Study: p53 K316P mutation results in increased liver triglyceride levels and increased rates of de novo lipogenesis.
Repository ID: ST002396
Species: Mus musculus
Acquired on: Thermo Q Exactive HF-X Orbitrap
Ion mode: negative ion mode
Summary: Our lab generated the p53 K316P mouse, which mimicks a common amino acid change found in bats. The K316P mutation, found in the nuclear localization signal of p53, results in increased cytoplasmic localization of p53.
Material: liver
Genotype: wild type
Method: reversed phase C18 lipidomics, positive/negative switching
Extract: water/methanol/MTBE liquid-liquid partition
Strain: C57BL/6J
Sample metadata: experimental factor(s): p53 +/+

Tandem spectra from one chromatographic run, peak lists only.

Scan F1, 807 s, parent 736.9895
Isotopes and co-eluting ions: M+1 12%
61.0048	11
61.0078	12
152.9945	26
184.9216	8
279.2329	100
280.2346	14
281.2465	15
305.2482	18
369.8936	8
646.8986	9
702.9321	9
712.1529	7

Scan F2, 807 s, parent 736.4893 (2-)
152.9955	16
279.2329	100
280.2365	8
281.2484	14
296.3573	3
302.1877	7
303.2322	5
305.2484	19
415.2246	8

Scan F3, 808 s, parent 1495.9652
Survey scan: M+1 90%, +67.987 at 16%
152.9951	28
227.8554	2
242.8880	2
254.9447	5
279.2333	100
281.2488	15
303.2333	6
305.2485	9
310.9678	2
415.2269	13
591.2092	2
853.4374	6
855.4572	4
877.4297	2
879.4653	3
1037.4407	2
1495.9648	10

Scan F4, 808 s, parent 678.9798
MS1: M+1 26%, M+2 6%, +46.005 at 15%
61.0108	8
61.0138	6
90.8657	4
116.1196	4
118.8710	4
166.9920	100
191.9712	4
314.9888	14
678.9833	8

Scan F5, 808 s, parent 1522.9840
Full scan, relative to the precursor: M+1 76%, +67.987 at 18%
110.4972	6
152.9948	32
180.5555	7
279.2332	100
280.2366	19
281.2475	15
284.6656	7
305.2476	11
307.2646	9
670.3714	7
709.8503	8
1522.9711	10

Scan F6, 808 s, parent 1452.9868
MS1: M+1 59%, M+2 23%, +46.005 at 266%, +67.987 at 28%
148.9655	13
152.9957	52
279.2331	100
280.2369	70
281.2437	33
666.8517	14
1229.8661	14

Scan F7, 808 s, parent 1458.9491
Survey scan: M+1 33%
152.9951	41
183.7857	27
267.2333	32
279.2327	100
302.2357	86
392.3987	25
480.4643	23
709.9767	24

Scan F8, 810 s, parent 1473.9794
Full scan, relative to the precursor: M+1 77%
152.9950	42
279.2332	100
280.2361	8
281.2486	17
302.1888	4
303.1977	2
303.2317	7
305.2494	8
415.1636	1
415.2260	23
433.2414	7
644.4883	2
695.4599	4
697.4842	2
719.4667	3
721.4863	2
808.8914	1
855.4544	2

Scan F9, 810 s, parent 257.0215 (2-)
61.0121	21
64.1058	8
74.9821	8
75.4255	8
136.2954	10
158.3319	9
159.2428	9
188.9962	9
213.0140	100
215.4548	9
216.9897	30
219.8446	16
220.8452	14
221.8414	51
228.9890	20
236.9957	11
257.0254	77
261.3371	9

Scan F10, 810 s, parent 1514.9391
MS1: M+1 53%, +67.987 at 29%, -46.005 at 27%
147.4053	13
147.4965	13
152.9944	34
253.2175	54
279.2324	100
280.2363	25
281.2481	31
302.1825	28
710.6807	25
757.7869	13
1054.9818	15
1196.0684	14

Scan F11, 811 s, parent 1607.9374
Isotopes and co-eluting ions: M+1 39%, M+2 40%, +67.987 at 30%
152.9952	21
183.8993	8
279.2321	100
280.2376	10
281.2497	15
360.9297	7
394.1224	7
415.2290	10
853.4291	9
855.4470	10
1471.9491	13

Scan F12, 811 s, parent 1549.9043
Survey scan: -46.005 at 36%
270.3678	36
279.2338	100
280.2379	57
304.8929	86
305.1768	34
309.6331	33
330.7049	33
342.9095	55
360.9201	43
623.1442	69
711.4146	46
816.8912	40

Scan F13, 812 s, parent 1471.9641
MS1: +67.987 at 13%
134.9843	2
152.9952	25
203.2360	1
209.0220	1
214.9516	1
254.9442	5
279.2335	100
280.2356	2
281.2492	22
310.9715	2
415.2256	13
417.2388	1
591.2139	2
709.9857	1
853.4440	8
855.4582	7
1471.9576	10

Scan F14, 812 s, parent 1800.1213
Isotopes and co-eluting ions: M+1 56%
218.8139	54
218.8360	100
355.8300	38
1264.9552	46
1764.3246	42
1800.0946	77

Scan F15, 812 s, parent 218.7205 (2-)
127.8123	16
132.9899	31
154.9915	23
170.9868	55
178.9920	58
198.9819	100
198.9997	66

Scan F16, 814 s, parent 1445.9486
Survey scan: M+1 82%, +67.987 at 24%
106.9814	2
152.9948	29
204.1506	3
253.2170	35
254.9448	6
255.2332	16
279.2330	100
279.2671	5
281.2476	20
302.1901	8
389.2140	6
415.2261	11
827.4241	9
829.4406	7
853.4417	9
855.4579	8
1183.7257	3
1445.9415	62

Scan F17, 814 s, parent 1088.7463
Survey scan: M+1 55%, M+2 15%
143.1188	46
144.1030	39
155.0814	96
186.1246	53
197.1294	100
239.9391	37
256.2035	57
336.8519	44
356.3210	36
522.8073	45
536.6073	37
711.4365	56

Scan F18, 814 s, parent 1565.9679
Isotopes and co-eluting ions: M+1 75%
111.9631	7
118.7849	8
152.9952	24
186.8076	7
279.2336	100
307.2642	16
447.1949	7
881.4608	8
1497.9529	12

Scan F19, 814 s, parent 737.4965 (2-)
131.6862	4
152.9948	15
158.2886	3
175.7190	4
192.7619	4
213.2513	4
217.1490	15
229.1693	4
235.2433	4
279.2328	100
280.2356	5
307.2637	36
375.8439	5
415.2234	8
536.7274	4

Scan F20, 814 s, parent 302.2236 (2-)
58.2703	24
60.7212	39
70.2035	26
95.9750	24
101.4522	26
114.6084	30
217.1472	100
254.9842	34
255.4600	29
256.0259	56
257.0208	33
282.9792	47
297.4447	27

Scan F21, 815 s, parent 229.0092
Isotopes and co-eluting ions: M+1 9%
229.0091	100

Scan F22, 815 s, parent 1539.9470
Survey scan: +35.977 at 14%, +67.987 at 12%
119.3632	3
152.9947	24
184.5107	3
186.5739	3
279.2332	100
281.2484	30
415.2235	13
536.3264	3
710.1795	4
853.4399	9
855.4586	7
1323.0785	4
1471.9679	19

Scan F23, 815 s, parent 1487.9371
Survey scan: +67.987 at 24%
114.8412	3
145.9534	3
152.9948	20
270.9217	3
279.2329	100
281.2490	21
360.9569	3
415.2263	13
710.1994	5
1022.3624	3
1026.5793	3
1121.8853	3
1487.9420	7

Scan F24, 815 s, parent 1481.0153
129.0347	14
136.9347	13
152.9952	75
182.8311	13
189.8038	14
218.8277	45
279.2342	91
280.2360	100
281.2412	43
308.2697	16
309.2687	17
496.3147	13
967.7793	14

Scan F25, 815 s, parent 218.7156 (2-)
57.7627	13
59.5192	16
60.6569	19
96.4063	17
113.7472	15
118.3351	16
132.9897	20
154.9911	26
170.9867	41
173.2001	14
178.9920	53
179.0113	14
190.9911	21
198.9811	100
198.9994	71
235.0352	15

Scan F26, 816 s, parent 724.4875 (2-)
146.2516	1
152.9953	14
217.2839	3
279.2331	100
280.2365	12
281.2486	36
282.2524	3
415.2252	7
416.2262	1

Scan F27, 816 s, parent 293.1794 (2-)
61.0114	1
62.6308	1
92.9944	1
96.9590	51
118.0847	1
136.0882	2
178.8861	1
192.1148	1
193.1590	5
228.0245	1
229.0279	1
233.0039	1
242.9852	1
249.1865	1
252.9886	2
272.9968	2
293.1793	100
299.0776	1

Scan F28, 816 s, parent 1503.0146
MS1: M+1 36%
104.7410	4
152.9950	49
204.0189	4
279.2326	100
280.2364	27
302.2343	9
305.2498	21
306.2513	5
307.2640	29
308.2681	10
335.9792	4
415.2260	20
416.2291	5
433.2370	6
492.0668	4
545.0479	5
706.0334	4
723.4942	4

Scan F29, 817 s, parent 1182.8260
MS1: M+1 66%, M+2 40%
141.0635	45
155.0813	84
218.8155	100
369.4519	45
391.1229	45
391.7548	54
472.3552	45

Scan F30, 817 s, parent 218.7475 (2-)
55.4091	21
60.6570	30
70.7900	20
76.7328	24
97.6110	19
101.8808	21
114.8127	20
132.9893	29
154.9917	40
170.9869	72
178.9922	77
190.2121	21
190.9923	25
198.9802	100
198.9988	73
